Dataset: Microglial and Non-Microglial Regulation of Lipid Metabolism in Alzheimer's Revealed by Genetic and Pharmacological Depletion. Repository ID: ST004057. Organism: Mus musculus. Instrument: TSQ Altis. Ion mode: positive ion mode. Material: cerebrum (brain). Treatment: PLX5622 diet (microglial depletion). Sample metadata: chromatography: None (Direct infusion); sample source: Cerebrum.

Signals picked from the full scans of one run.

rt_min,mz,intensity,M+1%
0.32,361.3,9.2e5,-
0.32,454.7,3.4e4,-
0.32,367.9,2.7e4,-
0.33,379.3,3.0e6,24
0.33,393.3,2.0e6,27
0.33,385.2,1.6e6,-
0.33,386.3,1.1e6,41
0.33,399.3,7.8e5,-
0.33,377.3,7.3e5,36
0.33,375.3,6.3e5,-
0.33,397.2,6.3e5,32
0.33,376.3,6.1e5,-
0.33,384.3,5.5e5,-
0.33,391.2,5.5e5,-
0.33,312.1,3.6e5,-
0.33,389.2,3.6e5,-
0.33,383.2,2.8e5,-
0.33,390.2,2.6e5,-
0.33,382.2,2.5e5,-
0.33,542.9,7.1e4,-
0.35,404.3,1.0e6,-
0.35,599.3,8.6e5,-
0.35,403.4,6.9e5,-
0.36,344.4,9.4e5,-
0.36,345.2,7.5e5,-
0.37,298.2,1.3e6,-
0.37,296.1,7.1e5,-
0.37,299.1,6.6e5,-
0.37,587.4,3.3e5,-
0.37,586.6,1.4e5,-
0.39,518.3,1.9e6,-
0.39,519.3,1.7e6,-
0.39,517.4,1.3e6,-
0.39,520.3,9.5e5,36
0.39,532.4,5.8e5,-
0.39,524.4,2.2e5,-
0.40,534.3,5.5e5,-
0.41,448.4,1.1e6,-
0.41,232.1,7.5e5,-
0.43,426.3,4.2e5,-
0.44,223.1,2.0e6,-
0.44,226.1,8.3e5,-
0.44,224.1,6.9e5,-
0.47,428.2,2.4e6,-
0.47,429.2,2.1e6,-
0.47,430.3,1.7e6,31
0.47,427.3,1.7e6,-
0.47,432.3,5.9e5,-
0.47,434.3,1.9e5,-
0.48,548.4,9.6e5,20
0.48,592.4,2.0e5,-
